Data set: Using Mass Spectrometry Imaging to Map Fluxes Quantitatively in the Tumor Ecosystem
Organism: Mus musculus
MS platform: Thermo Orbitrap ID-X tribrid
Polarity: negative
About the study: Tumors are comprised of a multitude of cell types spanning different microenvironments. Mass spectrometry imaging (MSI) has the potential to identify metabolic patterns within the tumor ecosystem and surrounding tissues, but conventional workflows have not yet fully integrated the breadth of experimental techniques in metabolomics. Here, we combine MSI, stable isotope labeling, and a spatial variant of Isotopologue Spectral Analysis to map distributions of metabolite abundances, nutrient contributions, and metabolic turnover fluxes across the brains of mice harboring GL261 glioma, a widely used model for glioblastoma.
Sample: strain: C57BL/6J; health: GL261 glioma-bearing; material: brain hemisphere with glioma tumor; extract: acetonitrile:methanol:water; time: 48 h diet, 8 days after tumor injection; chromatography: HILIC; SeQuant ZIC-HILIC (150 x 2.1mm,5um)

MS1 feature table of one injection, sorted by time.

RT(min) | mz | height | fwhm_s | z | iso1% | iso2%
5.61 | 365.090 | 9.1e3 | 11 | - | - | -
5.61 | 174.957 | 7.8e3 | 70 | - | - | -
5.61 | 113.024 | 6.2e3 | 16 | - | - | -
5.61 | 134.866 | 5.4e3 | 7 | - | - | -
5.61 | 121.029 | 5.0e3 | 34 | - | - | -
5.61 | 434.954 | 3.7e3 | 15 | 1 | 23 | -
5.61 | 80.965 | 3.7e3 | 21 | - | - | -
5.61 | 175.040 | 3.4e3 | 15 | - | - | -
5.61 | 175.036 | 3.4e3 | 15 | - | - | -
5.61 | 571.053 | 3.3e3 | 13 | - | - | -
5.61 | 102.020 | 3.0e3 | 5 | - | - | -
5.61 | 364.093 | 2.8e3 | 7 | - | - | -
5.61 | 272.924 | 2.4e3 | 15 | - | - | -
5.61 | 257.007 | 2.4e3 | 15 | - | - | -
5.61 | 747.088 | 2.3e3 | 9 | - | - | -
5.61 | 97.041 | 1.9e3 | 91 | - | - | -
5.61 | 327.034 | 1.4e3 | 9 | - | - | -
5.64 | 367.052 | 1.5e4 | 20 | 1 | 15 | -
5.64 | 78.959 | 1.2e4 | 7 | - | - | -
5.64 | 83.025 | 9.5e3 | 9 | - | - | -
5.64 | 385.062 | 8.1e3 | 22 | - | - | -
5.64 | 102.056 | 7.8e3 | 19 | - | - | -
5.64 | 99.009 | 7.2e3 | 7 | - | - | -
5.64 | 92.022 | 6.1e3 | 17 | - | - | -
5.64 | 98.025 | 5.7e3 | 56 | - | - | -
5.64 | 274.951 | 3.5e3 | 13 | - | - | -
5.64 | 278.002 | 2.3e3 | 11 | - | - | -
5.64 | 379.086 | 2.1e3 | 7 | - | - | -
5.64 | 395.021 | 2.0e3 | 13 | - | - | -
5.64 | 176.021 | 1.9e3 | 20 | - | - | -
5.64 | 562.145 | 1.9e3 | 9 | - | - | -
5.67 | 116.928 | 1.9e4 | 8 | - | - | -
5.67 | 238.017 | 3.2e3 | 8 | - | - | -
5.67 | 93.009 | 2.2e3 | 32 | - | - | -
5.71 | 356.976 | 9.9e3 | 20 | - | - | -
5.71 | 194.939 | 3.7e3 | 6 | - | - | -
5.71 | 117.928 | 2.9e3 | 15 | - | - | -
5.71 | 173.093 | 2.8e3 | 11 | - | - | -
5.71 | 352.961 | 2.6e3 | 10 | - | - | -
5.71 | 203.054 | 2.6e3 | 11 | - | - | -
5.71 | 355.980 | 2.4e3 | 20 | - | - | -
5.71 | 84.009 | 1.4e3 | 60 | - | - | -
5.74 | 288.120 | 1.2e4 | 10 | 1 | 12 | -
5.74 | 174.956 | 1.0e4 | 13 | - | - | -
5.74 | 134.047 | 6.7e3 | 58 | - | - | -
5.74 | 131.035 | 5.6e3 | 8 | - | - | -
5.74 | 330.979 | 5.3e3 | 11 | - | - | -
5.74 | 263.071 | 4.8e3 | 11 | - | - | -
5.74 | 116.072 | 3.6e3 | 24 | - | - | -
5.74 | 258.921 | 2.5e3 | 13 | - | - | -
5.74 | 285.537 | 2.4e3 | 10 | - | - | -
5.74 | 234.923 | 2.4e3 | 30 | - | - | -
5.74 | 188.056 | 1.9e3 | 8 | - | - | -
5.74 | 253.093 | 1.6e3 | 15 | - | - | -
5.74 | 90.010 | 1.6e3 | 41 | - | - | -
5.74 | 363.023 | 1.4e3 | 10 | - | - | -
5.77 | 572.080 | 1.9e4 | 10 | 1 | 17 | -
5.77 | 173.957 | 1.0e4 | 8 | 1 | 19 | -
5.77 | 155.947 | 1.0e4 | 8 | - | - | -
5.77 | 83.025 | 8.7e3 | 15 | - | - | -
5.77 | 159.030 | 8.6e3 | 8 | - | - | -
5.77 | 77.970 | 7.3e3 | 25 | - | - | -
5.77 | 157.014 | 6.3e3 | 10 | - | - | -
5.77 | 75.009 | 3.7e3 | 19 | - | - | -
5.77 | 237.062 | 2.3e3 | 11 | - | - | -
5.77 | 594.063 | 1.9e3 | 8 | - | - | -
5.77 | 73.029 | 1.6e3 | 10 | - | - | -
5.77 | 196.028 | 1.6e3 | 10 | - | - | -
5.77 | 90.971 | 1.6e3 | 12 | - | - | -
5.80 | 194.940 | 1.3e4 | 10 | - | - | -
5.80 | 336.899 | 1.0e4 | 12 | 1 | 25 | 11
5.80 | 292.892 | 9.9e3 | 10 | - | - | -
5.80 | 156.946 | 7.5e3 | 13 | - | - | -
5.80 | 100.986 | 7.0e3 | 15 | - | - | -
5.80 | 276.932 | 6.0e3 | 12 | - | - | -
5.80 | 156.944 | 5.9e3 | 10 | - | - | -
5.80 | 78.967 | 5.4e3 | 21 | - | - | -
5.80 | 176.929 | 5.1e3 | 12 | - | - | -
5.80 | 198.954 | 4.4e3 | 17 | - | - | -
5.80 | 474.843 | 4.0e3 | 12 | 1 | 35 | -
5.80 | 414.876 | 3.6e3 | 12 | - | - | -
5.80 | 90.028 | 3.5e3 | 28 | - | - | -
5.80 | 166.957 | 3.5e3 | 12 | - | - | -
5.80 | 234.933 | 3.4e3 | 12 | - | - | -
5.80 | 144.975 | 3.3e3 | 17 | - | - | -
5.80 | 335.902 | 2.8e3 | 10 | - | - | -
5.80 | 396.865 | 2.6e3 | 12 | - | - | -
5.80 | 80.975 | 2.4e3 | 13 | - | - | -
5.80 | 293.891 | 2.2e3 | 10 | - | - | -
5.80 | 358.880 | 1.9e3 | 10 | - | - | -
5.80 | 116.959 | 1.8e3 | 19 | - | - | -
5.80 | 140.986 | 1.8e3 | 14 | - | - | -
5.80 | 255.019 | 1.7e3 | 8 | - | - | -
5.80 | 160.949 | 1.7e3 | 15 | - | - | -
5.80 | 162.982 | 1.6e3 | 13 | - | - | -
5.80 | 195.939 | 1.6e3 | 10 | - | - | -
5.80 | 226.996 | 1.5e3 | 10 | - | - | -
5.80 | 173.045 | 1.5e3 | 62 | - | - | -
5.80 | 273.942 | 1.5e3 | 8 | - | - | -
5.80 | 436.858 | 1.4e3 | 10 | - | - | -
5.84 | 93.001 | 2.6e4 | 31 | - | - | -
5.84 | 96.977 | 2.0e4 | 19 | - | - | -
5.84 | 174.957 | 1.0e4 | 10 | - | - | -
5.84 | 310.902 | 8.9e3 | 10 | - | - | -
5.84 | 117.929 | 7.2e3 | 12 | - | - | -
5.84 | 92.022 | 6.3e3 | 13 | - | - | -
5.84 | 239.077 | 5.9e3 | 10 | - | - | -
5.84 | 313.931 | 5.8e3 | 10 | - | - | -
5.84 | 302.073 | 5.0e3 | 12 | - | - | -
5.84 | 179.056 | 4.7e3 | 12 | - | - | -
5.84 | 93.019 | 4.2e3 | 23 | - | - | -
5.84 | 132.030 | 4.2e3 | 14 | - | - | -
5.84 | 267.072 | 3.4e3 | 17 | - | - | -
5.84 | 236.953 | 3.0e3 | 12 | - | - | -
5.84 | 149.045 | 2.9e3 | 8 | - | - | -
5.84 | 233.924 | 2.9e3 | 10 | - | - | -
5.84 | 199.025 | 2.8e3 | 14 | - | - | -
5.84 | 134.973 | 2.7e3 | 10 | - | - | -
5.84 | 122.967 | 2.7e3 | 12 | - | - | -
5.84 | 255.229 | 2.5e3 | 10 | - | - | -
5.84 | 237.950 | 2.5e3 | 10 | - | - | -
5.84 | 170.997 | 2.5e3 | 30 | - | - | -
5.84 | 241.012 | 2.2e3 | 12 | - | - | -
5.84 | 311.902 | 2.0e3 | 10 | - | - | -
5.84 | 290.894 | 2.0e3 | 8 | - | - | -
5.84 | 350.860 | 1.9e3 | 10 | - | - | -
5.84 | 119.035 | 1.8e3 | 17 | - | - | -
5.84 | 193.035 | 1.8e3 | 12 | - | - | -
5.84 | 382.996 | 1.8e3 | 10 | - | - | -
5.84 | 421.029 | 1.7e3 | 10 | - | - | -
5.84 | 442.962 | 1.7e3 | 10 | - | - | -
5.84 | 188.939 | 1.7e3 | 10 | - | - | -
5.84 | 201.040 | 1.6e3 | 10 | - | - | -
5.84 | 294.889 | 1.6e3 | 8 | - | - | -
5.84 | 100.926 | 1.5e3 | 12 | - | - | -
5.84 | 312.900 | 1.5e3 | 8 | - | - | -
5.84 | 175.061 | 1.4e3 | 23 | - | - | -
5.87 | 383.115 | 2.6e4 | 10 | 1 | 14 | -
5.87 | 131.035 | 1.9e4 | 12 | - | - | -
5.87 | 99.926 | 1.3e4 | 17 | - | - | -
5.87 | 272.883 | 1.0e4 | 14 | - | - | -
5.87 | 195.906 | 8.1e3 | 14 | 1 | 11 | -
5.87 | 96.985 | 3.5e3 | 35 | - | - | -
5.87 | 165.041 | 3.2e3 | 23 | - | - | -
5.87 | 87.003 | 3.1e3 | 26 | - | - | -
5.87 | 192.911 | 3.0e3 | 14 | - | - | -
5.87 | 114.934 | 2.9e3 | 14 | - | - | -
5.87 | 273.883 | 2.8e3 | 10 | - | - | -
5.87 | 87.045 | 2.4e3 | 19 | - | - | -
5.87 | 242.052 | 1.9e3 | 8 | - | - | -
5.87 | 163.025 | 1.5e3 | 21 | - | - | -
5.87 | 88.988 | 1.4e3 | 15 | - | - | -
5.90 | 292.016 | 1.5e4 | 8 | - | - | -
5.90 | 375.950 | 9.5e3 | 8 | - | - | -
5.90 | 110.984 | 9.3e3 | 10 | - | - | -
5.90 | 231.099 | 5.1e3 | 11 | - | - | -
5.90 | 146.046 | 5.0e3 | 14 | - | - | -
5.90 | 266.940 | 4.8e3 | 8 | - | - | -
5.90 | 335.095 | 4.3e3 | 8 | - | - | -
5.90 | 217.035 | 3.8e3 | 13 | - | - | -
5.90 | 188.056 | 2.9e3 | 11 | - | - | -
5.90 | 204.033 | 2.5e3 | 10 | - | - | -
5.90 | 377.002 | 1.5e3 | 10 | - | - | -
5.90 | 189.077 | 1.4e3 | 15 | - | - | -
5.93 | 78.958 | 2.1e4 | 8 | - | - | -
5.93 | 364.091 | 5.0e3 | 8 | - | - | -
5.93 | 188.962 | 3.1e3 | 8 | - | - | -
5.96 | 135.030 | 5.2e3 | 17 | - | - | -
5.99 | 106.981 | 1.9e4 | 7 | - | - | -
5.99 | 74.025 | 1.4e4 | 11 | - | - | -
5.99 | 79.956 | 1.3e4 | 13 | - | - | -
5.99 | 210.910 | 4.5e3 | 9 | - | - | -
5.99 | 196.895 | 4.4e3 | 11 | - | - | -
6.02 | 161.045 | 1.3e4 | 7 | - | - | -
6.02 | 249.015 | 9.6e3 | 9 | - | - | -
6.02 | 118.049 | 5.3e3 | 9 | - | - | -
6.02 | 626.063 | 4.9e3 | 9 | - | - | -
6.02 | 116.071 | 2.7e3 | 9 | - | - | -
6.02 | 751.080 | 2.5e3 | 9 | - | - | -
6.02 | 79.955 | 2.0e3 | 9 | - | - | -
6.02 | 215.019 | 1.8e3 | 11 | - | - | -
6.05 | 624.068 | 2.6e4 | 9 | - | - | -
6.05 | 171.006 | 2.4e4 | 7 | - | - | -
6.05 | 80.965 | 1.8e4 | 12 | - | - | -
6.05 | 846.118 | 1.6e4 | 7 | 1 | 24 | -
6.05 | 693.121 | 1.3e4 | 9 | - | - | -
6.05 | 749.082 | 1.1e4 | 11 | - | - | -
6.05 | 134.047 | 9.3e3 | 9 | - | - | -
6.05 | 458.050 | 8.9e3 | 9 | - | - | -
6.05 | 445.983 | 7.7e3 | 5 | - | - | -
6.05 | 818.136 | 6.8e3 | 7 | - | - | -
6.05 | 236.000 | 6.5e3 | 11 | - | - | -
6.05 | 145.050 | 5.3e3 | 18 | - | - | -
6.05 | 86.514 | 5.3e3 | 11 | - | - | -
6.05 | 93.973 | 4.2e3 | 11 | - | - | -
6.05 | 149.986 | 3.3e3 | 12 | - | - | -
6.05 | 493.053 | 3.0e3 | 11 | - | - | -
6.05 | 80.975 | 2.8e3 | 20 | - | - | -
6.05 | 286.978 | 2.0e3 | 13 | - | - | -
6.05 | 611.046 | 1.8e3 | 11 | - | - | -
6.08 | 197.021 | 2.6e4 | 5 | 1 | 17 | -
6.08 | 130.051 | 1.9e4 | 7 | - | - | -
6.08 | 125.004 | 1.8e4 | 9 | - | - | -
6.08 | 631.139 | 1.0e4 | 7 | - | - | -
6.08 | 80.957 | 7.1e3 | 11 | - | - | -
6.08 | 722.097 | 7.0e3 | 7 | 1 | 66 | -
6.08 | 167.997 | 7.0e3 | 9 | - | - | -
6.08 | 874.099 | 6.7e3 | 7 | - | - | -
6.08 | 164.000 | 6.3e3 | 18 | - | - | -
6.08 | 124.014 | 5.3e3 | 11 | - | - | -
6.08 | 124.001 | 5.0e3 | 9 | - | - | -
6.08 | 124.017 | 4.4e3 | 12 | - | - | -
6.08 | 368.038 | 3.2e3 | 13 | - | - | -
6.08 | 123.999 | 3.1e3 | 11 | - | - | -
6.08 | 123.997 | 3.0e3 | 14 | - | - | -
6.08 | 207.989 | 3.0e3 | 11 | - | - | -
6.08 | 73.029 | 1.9e3 | 14 | - | - | -
6.08 | 123.594 | 1.9e3 | 7 | - | - | -
6.11 | 152.996 | 1.6e4 | 5 | - | - | -
6.11 | 130.061 | 1.5e4 | 7 | - | - | -
6.11 | 506.127 | 1.4e4 | 7 | - | - | -
6.11 | 124.042 | 3.3e3 | 11 | - | - | -
6.11 | 123.972 | 3.3e3 | 11 | - | - | -
6.11 | 125.013 | 2.4e3 | 12 | - | - | -
6.11 | 273.000 | 1.8e3 | 14 | - | - | -
6.14 | 125.004 | 1.7e4 | 12 | - | - | -
6.14 | 152.533 | 1.4e4 | 14 | - | - | -
6.14 | 131.064 | 1.3e4 | 10 | - | - | -
6.14 | 603.161 | 9.9e3 | 9 | - | - | -
6.14 | 77.970 | 9.4e3 | 12 | - | - | -
6.14 | 96.970 | 7.1e3 | 10 | - | - | -
6.14 | 653.141 | 5.7e3 | 9 | - | - | -
6.14 | 191.056 | 3.8e3 | 7 | - | - | -
6.14 | 95.025 | 1.5e3 | 12 | - | - | -
6.17 | 226.049 | 1.5e4 | 9 | - | - | -
6.17 | 664.119 | 1.2e4 | 10 | 1 | 25 | -
6.17 | 181.027 | 1.2e4 | 10 | - | - | -
6.17 | 145.014 | 1.2e4 | 12 | - | - | -
6.17 | 316.117 | 1.0e4 | 10 | - | - | -
6.17 | 228.081 | 9.2e3 | 9 | - | - | -
6.17 | 241.072 | 7.1e3 | 9 | - | - | -
6.17 | 331.555 | 5.6e3 | 10 | - | - | -
6.17 | 114.936 | 4.9e3 | 15 | - | - | -
6.17 | 99.045 | 4.6e3 | 9 | - | - | -
6.17 | 125.001 | 4.3e3 | 9 | - | - | -
6.17 | 179.056 | 3.7e3 | 12 | - | - | -
6.17 | 239.115 | 3.3e3 | 7 | - | - | -
6.17 | 117.019 | 3.2e3 | 23 | - | - | -
6.17 | 133.014 | 1.8e3 | 10 | - | - | -
6.20 | 218.067 | 2.4e4 | 9 | - | - | -
6.20 | 563.180 | 1.7e4 | 9 | - | - | -
6.20 | 147.049 | 1.5e4 | 5 | - | - | -
6.20 | 386.146 | 1.2e4 | 7 | - | - | -
6.20 | 96.977 | 1.1e4 | 9 | - | - | -
6.20 | 191.020 | 9.4e3 | 12 | - | - | -
6.20 | 694.251 | 8.3e3 | 9 | - | - | -
6.20 | 152.044 | 8.2e3 | 7 | - | - | -
6.20 | 125.018 | 6.4e3 | 7 | - | - | -
6.20 | 255.077 | 6.0e3 | 10 | - | - | -
6.20 | 92.022 | 5.8e3 | 16 | - | - | -
6.20 | 219.051 | 5.4e3 | 12 | - | - | -
6.20 | 306.059 | 5.3e3 | 9 | - | - | -
6.20 | 284.268 | 4.7e3 | 12 | - | - | -
6.20 | 286.060 | 3.3e3 | 7 | - | - | -
6.20 | 124.040 | 2.4e3 | 60 | - | - | -
6.20 | 98.007 | 2.2e3 | 7 | - | - | -
6.20 | 96.009 | 1.8e3 | 62 | - | - | -
6.20 | 173.045 | 1.5e3 | 9 | - | - | -
6.23 | 131.059 | 1.7e4 | 7 | - | - | -
6.23 | 126.905 | 1.6e4 | 9 | - | - | -
6.23 | 173.496 | 1.6e4 | 17 | - | - | -
6.23 | 283.114 | 1.6e4 | 7 | - | - | -
6.23 | 699.286 | 1.1e4 | 9 | - | - | -
6.23 | 90.044 | 8.2e3 | 7 | - | - | -
6.23 | 89.037 | 7.6e3 | 7 | - | - | -
6.23 | 157.123 | 7.6e3 | 19 | - | - | -
6.23 | 83.025 | 6.9e3 | 24 | - | - | -
6.23 | 830.354 | 6.7e3 | 7 | - | - | -
6.23 | 254.078 | 6.6e3 | 9 | - | - | -
6.23 | 270.813 | 6.0e3 | 17 | - | - | -
6.23 | 121.029 | 4.9e3 | 9 | - | - | -
6.23 | 74.991 | 4.9e3 | 19 | - | - | -
6.23 | 107.934 | 4.3e3 | 9 | - | - | -
6.23 | 99.020 | 4.3e3 | 21 | - | - | -
6.23 | 116.035 | 4.0e3 | 17 | - | - | -
6.23 | 75.009 | 4.0e3 | 10 | - | - | -
6.23 | 281.249 | 3.8e3 | 19 | - | - | -
6.23 | 177.040 | 3.6e3 | 7 | - | - | -
6.23 | 214.045 | 3.2e3 | 7 | - | - | -
6.23 | 153.034 | 3.1e3 | 7 | - | - | -
6.23 | 76.520 | 2.8e3 | 12 | - | - | -
6.23 | 171.102 | 2.7e3 | 17 | - | - | -
6.23 | 129.055 | 2.7e3 | 30 | - | - | -
6.23 | 127.897 | 2.7e3 | 16 | - | - | -
6.23 | 86.025 | 2.6e3 | 31 | - | - | -
6.23 | 162.982 | 2.5e3 | 32 | - | - | -
6.23 | 227.202 | 2.4e3 | 21 | - | - | -
6.26 | 793.170 | 2.5e4 | 7 | 1 | 39 | -
6.26 | 148.050 | 2.1e4 | 7 | 1 | 14 | -
6.26 | 173.494 | 2.0e4 | 26 | - | - | -
6.26 | 288.066 | 1.7e4 | 9 | - | - | -
6.26 | 328.059 | 1.6e4 | 10 | - | - | -
6.26 | 103.003 | 1.5e4 | 7 | - | - | -
6.26 | 293.100 | 1.4e4 | 7 | - | - | -
6.26 | 299.098 | 1.3e4 | 5 | - | - | -
6.26 | 76.519 | 1.2e4 | 12 | - | - | -
6.26 | 104.043 | 9.2e3 | 49 | - | - | -
6.26 | 173.009 | 7.8e3 | 9 | - | - | -
6.26 | 744.232 | 7.6e3 | 7 | - | - | -
6.26 | 539.254 | 7.3e3 | 5 | - | - | -
6.26 | 337.078 | 6.3e3 | 10 | - | - | -
6.26 | 98.025 | 6.1e3 | 30 | - | - | -
6.26 | 271.061 | 5.7e3 | 10 | - | - | -
6.26 | 178.051 | 5.5e3 | 12 | - | - | -
6.26 | 159.030 | 4.4e3 | 14 | - | - | -
6.26 | 437.147 | 4.4e3 | 7 | - | - | -
6.26 | 91.030 | 3.8e3 | 47 | - | - | -
6.26 | 665.288 | 2.9e3 | 7 | - | - | -
6.26 | 239.140 | 2.5e3 | 21 | - | - | -
6.26 | 90.010 | 2.2e3 | 33 | - | - | -
6.26 | 84.009 | 1.7e3 | 24 | - | - | -
6.26 | 202.079 | 1.5e3 | 10 | - | - | -
6.28 | 168.028 | 1.8e4 | 7 | - | - | -
6.28 | 129.039 | 1.1e4 | 7 | - | - | -
6.28 | 540.055 | 8.8e3 | 10 | 1 | 21 | -
6.28 | 245.971 | 6.6e3 | 9 | - | - | -
6.28 | 170.046 | 4.8e3 | 10 | - | - | -
6.28 | 73.568 | 3.6e3 | 7 | - | - | -
6.28 | 148.040 | 3.2e3 | 66 | - | - | -
6.28 | 73.567 | 2.4e3 | 10 | - | - | -
6.31 | 809.158 | 2.1e4 | 9 | - | - | -
6.31 | 144.067 | 1.1e4 | 10 | - | - | -
6.31 | 96.977 | 1.0e4 | 9 | - | - | -
6.31 | 146.039 | 9.5e3 | 7 | - | - | -
6.31 | 188.052 | 6.4e3 | 12 | - | - | -
6.31 | 100.077 | 3.4e3 | 9 | - | - | -
6.31 | 146.056 | 2.3e3 | 7 | - | - | -
6.31 | 232.083 | 1.9e3 | 10 | - | - | -
6.31 | 146.099 | 1.7e3 | 9 | - | - | -
6.34 | 129.039 | 1.7e4 | 9 | 1 | 11 | -
6.34 | 108.012 | 1.3e4 | 9 | - | - | -
6.34 | 231.062 | 1.2e4 | 12 | - | - | -
6.34 | 85.029 | 1.1e4 | 11 | - | - | -
6.34 | 77.970 | 6.2e3 | 14 | - | - | -
6.34 | 146.058 | 5.4e3 | 9 | - | - | -
6.34 | 121.041 | 3.9e3 | 42 | - | - | -
6.34 | 146.090 | 3.2e3 | 11 | - | - | -
6.34 | 187.025 | 2.0e3 | 11 | - | - | -
6.34 | 100.040 | 1.8e3 | 16 | - | - | -
6.34 | 145.992 | 1.6e3 | 9 | - | - | -
6.34 | 127.015 | 1.6e3 | 14 | - | - | -
6.37 | 146.033 | 4.3e3 | 9 | - | - | -
6.37 | 146.029 | 3.6e3 | 9 | - | - | -
6.37 | 475.113 | 2.8e3 | 9 | - | - | -
6.37 | 146.054 | 2.6e3 | 14 | - | - | -
6.37 | 135.045 | 2.2e3 | 32 | - | - | -
6.37 | 128.031 | 2.1e3 | 5 | - | - | -
6.37 | 169.031 | 1.7e3 | 9 | - | - | -
6.37 | 94.030 | 1.5e3 | 12 | - | - | -
6.40 | 154.947 | 1.1e4 | 7 | - | - | -
6.40 | 189.040 | 7.8e3 | 16 | - | - | -
6.40 | 75.009 | 5.3e3 | 11 | - | - | -
6.40 | 99.926 | 4.9e3 | 23 | - | - | -
6.40 | 611.147 | 4.6e3 | 9 | - | - | -
6.40 | 78.967 | 4.4e3 | 11 | - | - | -
6.40 | 293.043 | 4.2e3 | 9 | - | - | -
6.40 | 331.055 | 3.7e3 | 11 | - | - | -
6.40 | 320.011 | 3.0e3 | 14 | - | - | -
6.43 | 147.030 | 1.9e4 | 12 | - | - | -
6.43 | 95.980 | 1.9e4 | 18 | - | - | -
6.43 | 132.030 | 1.6e4 | 7 | - | - | -
6.43 | 261.073 | 1.2e4 | 9 | - | - | -
6.43 | 194.906 | 6.3e3 | 16 | - | - | -
6.43 | 92.022 | 5.0e3 | 12 | - | - | -
6.43 | 87.009 | 4.1e3 | 14 | - | - | -
6.43 | 221.067 | 3.7e3 | 9 | - | - | -
6.43 | 267.072 | 3.1e3 | 14 | - | - | -
6.43 | 87.045 | 2.1e3 | 38 | - | - | -
6.46 | 314.098 | 1.4e4 | 7 | - | - | -
6.46 | 114.019 | 1.3e4 | 16 | - | - | -
6.46 | 75.962 | 9.8e3 | 11 | - | - | -
6.46 | 175.036 | 5.6e3 | 18 | - | - | -
6.46 | 131.046 | 5.4e3 | 5 | - | - | -
6.46 | 115.003 | 5.2e3 | 18 | - | - | -
6.46 | 112.040 | 4.3e3 | 7 | - | - | -
6.46 | 109.041 | 2.1e3 | 23 | - | - | -
6.46 | 191.056 | 2.0e3 | 9 | - | - | -
6.49 | 160.061 | 2.6e4 | 7 | - | - | -
6.49 | 167.044 | 2.0e4 | 9 | - | - | -
6.49 | 146.059 | 1.4e4 | 7 | - | - | -
6.49 | 313.113 | 1.0e4 | 7 | - | - | -
6.49 | 156.946 | 8.3e3 | 18 | - | - | -
6.49 | 328.128 | 5.6e3 | 7 | - | - | -
6.49 | 101.072 | 4.6e3 | 7 | - | - | -
6.49 | 75.009 | 4.0e3 | 16 | - | - | -
6.52 | 131.054 | 1.0e4 | 11 | - | - | -
6.52 | 118.051 | 3.0e3 | 23 | - | - | -
6.52 | 138.019 | 1.4e3 | 19 | - | - | -
6.55 | 174.055 | 6.4e3 | 14 | - | - | -
6.55 | 92.022 | 5.8e3 | 25 | - | - | -
